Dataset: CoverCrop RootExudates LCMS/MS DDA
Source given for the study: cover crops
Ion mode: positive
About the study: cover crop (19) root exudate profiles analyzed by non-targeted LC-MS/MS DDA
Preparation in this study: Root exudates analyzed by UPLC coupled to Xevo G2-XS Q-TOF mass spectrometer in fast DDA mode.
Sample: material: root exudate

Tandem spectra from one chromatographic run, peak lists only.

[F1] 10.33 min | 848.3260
```
	[848.3263:759]
	[689.2529:205]
	[688.2506:637]
	[687.2441:55]
	[658.2368:362]
	[657.2321:999]
	[559.2400:13]
	[542.1965:17]
	[233.1782:11]
	[175.1338:29]
	[117.0903:15]
```

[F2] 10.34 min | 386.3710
```
	[371.1651:93]
	[369.3983:608]
	[368.3947:999]
	[368.3754:325]
	[368.1992:86]
	[355.9959:96]
	[351.2126:83]
	[350.3730:195]
	[339.3854:446]
	[338.3948:346]
	[338.3781:546]
	[328.1321:86]
	[327.2458:374]
	[327.2009:175]
	[325.2257:96]
	[324.3698:192]
	[294.1263:103]
	[287.1710:146]
	[269.1152:498]
	[269.1005:605]
	[264.1650:122]
	[258.0894:175]
	[256.1050:93]
	[255.1023:83]
	[255.0922:142]
	[249.0462:113]
	[244.0997:109]
	[243.0968:146]
	[239.1465:89]
	[166.0609:96]
	[130.0720:195]
	[130.0625:139]
	[109.1087:109]
	[109.1026:126]
	[95.0836:126]
	[81.0703:126]
```

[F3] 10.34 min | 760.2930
```
	[725.4573:44]
	[699.2668:92]
	[622.7727:45]
	[614.4335:70]
	[598.6003:144]
	[570.1644:58]
	[569.1665:58]
	[531.1362:44]
	[531.0595:45]
	[520.1974:55]
	[512.2794:53]
	[490.1739:76]
	[489.1818:55]
	[489.1597:97]
	[460.1888:58]
	[460.1676:63]
	[459.1813:45]
	[459.1559:70]
	[458.1488:154]
	[425.1251:44]
	[385.1809:47]
	[380.1704:45]
	[373.1285:66]
	[369.8943:61]
	[363.1366:47]
	[360.1195:70]
	[344.1201:145]
	[343.1050:999]
	[331.1062:47]
	[330.1071:207]
	[329.1666:49]
	[300.1024:66]
	[291.2237:58]
	[289.0497:60]
	[160.0749:124]
	[145.0535:82]
```

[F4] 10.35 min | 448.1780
```
	[387.1682:393]
	[386.1651:854]
	[385.3022:65]
	[385.1614:91]
	[384.1590:136]
	[384.1444:146]
	[301.1378:60]
	[287.1309:68]
	[287.1107:86]
	[285.0979:47]
	[273.1124:46]
	[271.1185:47]
	[270.1265:89]
	[270.1064:201]
	[269.1090:999]
	[258.1188:80]
	[258.1059:80]
	[257.1225:68]
	[257.1045:266]
	[256.1107:66]
	[256.0959:68]
	[255.1032:121]
	[255.0911:110]
	[243.0943:298]
	[243.0808:87]
	[242.0868:119]
	[188.1147:48]
	[161.0798:100]
	[160.0888:125]
	[160.0777:597]
	[145.0539:111]
	[130.0668:355]
	[130.0607:155]
	[129.0557:75]
	[117.0629:51]
	[103.0587:60]
```

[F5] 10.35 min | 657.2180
```
	[637.4072:189]
	[627.2019:677]
	[626.2474:260]
	[611.3520:582]
	[608.2839:212]
	[599.3546:212]
	[595.3674:503]
	[595.2261:181]
	[566.3138:551]
	[560.1917:181]
	[538.2875:527]
	[535.2595:354]
	[533.6528:299]
	[510.2284:268]
	[485.2109:354]
	[483.1213:212]
	[462.1260:197]
	[459.2173:354]
	[446.1070:197]
	[412.1572:386]
	[399.7498:386]
	[397.1662:181]
	[393.1684:299]
	[372.1537:393]
	[367.1508:204]
	[302.0797:441]
	[294.1159:212]
	[288.1257:212]
	[288.0999:236]
	[265.1607:197]
	[261.1115:252]
	[254.2333:181]
	[201.0269:173]
	[183.2173:236]
	[175.1055:236]
	[160.0744:999]
```

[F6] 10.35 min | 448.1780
```
	[418.2292:36]
	[417.1783:33]
	[407.1360:34]
	[398.2389:35]
	[387.1686:226]
	[386.1677:999]
	[385.1558:45]
	[385.1423:82]
	[385.1230:32]
	[384.1520:350]
	[371.1499:37]
	[366.3281:29]
	[335.1608:29]
	[301.1388:34]
	[275.1299:39]
	[273.1033:61]
	[270.1158:202]
	[269.1088:653]
	[268.1060:41]
	[264.0923:38]
	[258.1147:35]
	[257.1122:147]
	[257.1013:89]
	[256.1024:180]
	[255.0874:81]
	[244.0988:75]
	[244.0889:32]
	[243.0920:201]
	[242.0867:50]
	[188.0712:50]
	[160.0792:306]
	[160.0719:134]
	[130.0661:173]
	[129.0539:55]
	[111.0472:34]
	[101.0460:27]
```

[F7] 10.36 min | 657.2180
```
	[652.7082:315]
	[642.5091:231]
	[642.2026:999]
	[642.0576:223]
	[627.2071:377]
	[626.2502:315]
	[608.8262:269]
	[597.3573:269]
	[596.2678:184]
	[596.1172:308]
	[575.6315:177]
	[569.4189:208]
	[535.4061:261]
	[516.1657:277]
	[510.2131:661]
	[483.3396:184]
	[451.8991:184]
	[416.1719:208]
	[397.2567:315]
	[397.1744:200]
	[381.1750:208]
	[372.2458:415]
	[347.8449:208]
	[340.0363:300]
	[320.1201:215]
	[289.0918:315]
	[267.1863:238]
	[264.1674:261]
	[198.1840:184]
	[196.0872:561]
	[187.1190:177]
	[185.0796:192]
	[160.0815:945]
	[130.0671:238]
	[117.0969:292]
	[89.0601:200]
```

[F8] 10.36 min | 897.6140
```
	[897.6127:999]
	[881.5906:55]
	[881.5458:70]
	[867.4468:41]
	[867.3574:43]
	[837.3406:22]
	[823.7719:56]
	[811.5813:32]
	[809.3791:26]
	[800.4121:27]
	[790.7444:61]
	[775.3163:29]
	[770.2803:24]
	[764.0427:21]
	[740.4604:24]
	[739.1917:26]
	[711.9544:29]
	[702.2961:30]
	[690.2129:36]
	[648.1995:34]
	[591.3777:43]
	[579.2336:23]
	[568.2337:22]
	[558.1428:25]
	[540.3072:24]
	[502.7654:49]
	[473.2682:21]
	[459.2051:36]
	[402.1505:26]
	[365.2316:24]
	[356.1669:27]
	[318.2468:23]
	[265.1309:21]
	[174.0394:42]
	[160.0779:76]
	[133.0864:63]
```

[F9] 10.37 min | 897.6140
```
	[897.6196:999]
	[882.5497:58]
	[881.5629:51]
	[881.5339:42]
	[867.2753:28]
	[865.3177:28]
	[853.5248:34]
	[828.9583:49]
	[774.3665:32]
	[756.9224:35]
	[749.0476:28]
	[721.2617:50]
	[717.5568:33]
	[703.2475:47]
	[651.2294:37]
	[619.8163:34]
	[603.2143:68]
	[600.2078:28]
	[554.4555:51]
	[547.6902:42]
	[542.1412:78]
	[541.4273:26]
	[455.1799:37]
	[433.2524:38]
	[363.1478:29]
	[335.2711:38]
	[331.1665:38]
	[305.1307:29]
	[291.2278:46]
	[265.1693:48]
	[257.0076:29]
	[245.1100:30]
	[206.0948:35]
	[133.0887:62]
	[89.0605:34]
	[87.0469:36]
```

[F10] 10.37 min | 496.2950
```
	[478.2540:571]
	[456.2408:874]
	[455.2481:910]
	[455.2281:696]
	[432.2180:606]
	[407.1421:392]
	[405.1873:428]
	[382.1758:428]
	[377.1559:410]
	[373.1846:945]
	[370.2021:553]
	[363.1956:606]
	[358.1734:624]
	[353.1372:963]
	[350.1128:375]
	[340.2234:446]
	[337.1838:428]
	[337.1685:767]
	[335.1451:999]
	[333.0744:696]
	[329.9226:642]
	[319.2249:713]
	[312.0922:428]
	[286.9849:500]
	[241.1931:588]
	[239.0654:553]
	[178.0571:375]
	[145.0611:713]
	[138.0370:500]
	[128.0425:428]
	[122.0717:713]
	[122.0403:464]
	[121.0996:446]
	[107.9693:500]
	[89.0627:446]
	[89.0217:428]
```

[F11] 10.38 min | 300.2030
```
	[286.1135:74]
	[271.0898:67]
	[260.1713:41]
	[257.1797:48]
	[255.0958:77]
	[251.1799:52]
	[244.1703:43]
	[227.1274:81]
	[223.1429:57]
	[215.1730:59]
	[215.0722:41]
	[213.1607:41]
	[203.0903:41]
	[200.1497:50]
	[194.0988:65]
	[177.1087:62]
	[176.1181:330]
	[176.1084:999]
	[174.0910:248]
	[161.0806:65]
	[160.1083:50]
	[160.0866:131]
	[159.0961:71]
	[151.1159:43]
	[148.1096:71]
	[131.0903:86]
	[131.0787:45]
	[129.0788:143]
	[129.0714:86]
	[111.1137:52]
	[110.1024:40]
	[109.1107:90]
	[91.0610:43]
	[83.0883:134]
	[69.0768:145]
	[55.0543:57]
```

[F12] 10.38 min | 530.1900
```
	[516.1830:14]
	[501.2164:30]
	[501.1999:23]
	[500.2106:88]
	[500.1927:167]
	[499.2952:18]
	[499.2686:15]
	[499.1927:999]
	[499.1552:19]
	[497.1760:12]
	[488.9515:14]
	[486.3238:14]
	[473.3549:13]
	[449.0911:11]
	[441.7609:11]
	[441.2480:11]
	[440.2633:13]
	[396.2779:14]
	[385.1592:11]
	[385.1334:19]
	[384.1544:63]
	[384.1219:13]
	[383.1534:48]
	[382.1434:40]
	[370.1661:11]
	[352.0606:14]
	[315.1859:31]
	[305.2590:13]
	[295.1911:12]
	[293.0227:12]
	[284.2150:17]
	[275.1790:17]
	[265.1746:11]
	[262.1303:20]
	[233.0776:11]
	[105.0741:12]
```
